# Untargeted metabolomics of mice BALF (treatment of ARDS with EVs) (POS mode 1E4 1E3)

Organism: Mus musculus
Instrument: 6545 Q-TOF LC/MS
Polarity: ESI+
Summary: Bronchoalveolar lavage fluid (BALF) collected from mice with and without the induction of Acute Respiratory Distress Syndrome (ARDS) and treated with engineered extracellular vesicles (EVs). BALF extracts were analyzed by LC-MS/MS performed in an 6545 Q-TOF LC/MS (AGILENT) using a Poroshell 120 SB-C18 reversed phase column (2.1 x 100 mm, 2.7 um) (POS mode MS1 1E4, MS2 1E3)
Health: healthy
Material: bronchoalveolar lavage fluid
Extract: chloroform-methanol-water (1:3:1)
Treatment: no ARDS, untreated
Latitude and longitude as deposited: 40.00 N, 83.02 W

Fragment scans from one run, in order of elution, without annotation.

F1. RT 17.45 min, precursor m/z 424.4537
74.095 ... 2
102.090 ... 1
239.143 ... 2
309.969 ... 1
333.240 ... 1
352.268 ... 1
365.743 ... 1
392.852 ... 2
393.009 ... 1
407.336 ... 11
408.344 ... 1
424.454 ... 100

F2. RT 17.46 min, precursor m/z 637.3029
337.027 ... 6
393.082 ... 10
469.113 ... 5
525.177 ... 17
581.241 ... 100
637.304 ... 39

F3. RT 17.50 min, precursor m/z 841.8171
501.470 ... 11
570.335 ... 1
679.158 ... 1
808.777 ... 1
833.501 ... 2
841.815 ... 100

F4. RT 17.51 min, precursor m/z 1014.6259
363.333 ... 100
374.302 ... 8
376.315 ... 15
377.321 ... 22
378.329 ... 6
674.287 ... 10

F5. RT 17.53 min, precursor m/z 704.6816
184.073 ... 64
185.079 ... 4
363.333 ... 91
364.336 ... 100
365.344 ... 4

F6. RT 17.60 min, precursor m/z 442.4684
104.105 ... 5
186.221 ... 20
281.268 ... 7
397.413 ... 100

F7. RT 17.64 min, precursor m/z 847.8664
268.298 ... 6
311.259 ... 5
369.383 ... 100
370.387 ... 7
397.414 ... 7
451.460 ... 11
479.494 ... 88
480.494 ... 5

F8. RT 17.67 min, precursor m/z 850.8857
57.070 ... 6
224.129 ... 5
370.385 ... 4
397.413 ... 100
398.417 ... 75
453.335 ... 16
453.477 ... 84
454.338 ... 7
454.445 ... 7
454.481 ... 63
479.495 ... 5
481.504 ... 6
482.367 ... 12
818.385 ... 4

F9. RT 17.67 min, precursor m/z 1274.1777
481.365 ... 28
877.771 ... 100
878.775 ... 14

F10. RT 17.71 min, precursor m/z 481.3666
129.878 ... 3
186.216 ... 1
339.290 ... 2
369.381 ... 1
448.363 ... 2
463.296 ... 1
481.367 ... 100

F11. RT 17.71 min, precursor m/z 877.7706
184.070 ... 5
397.414 ... 14
398.416 ... 27
399.416 ... 4
479.494 ... 11
480.495 ... 25
481.366 ... 100
481.495 ... 15
482.366 ... 5
877.768 ... 55

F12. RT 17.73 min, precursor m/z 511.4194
133.084 ... 32
134.088 ... 10
135.115 ... 13
184.067 ... 17
206.035 ... 9
251.184 ... 100
252.186 ... 12
267.159 ... 20
283.137 ... 15
339.287 ... 38
340.294 ... 12
452.300 ... 9
478.326 ... 28
479.393 ... 52
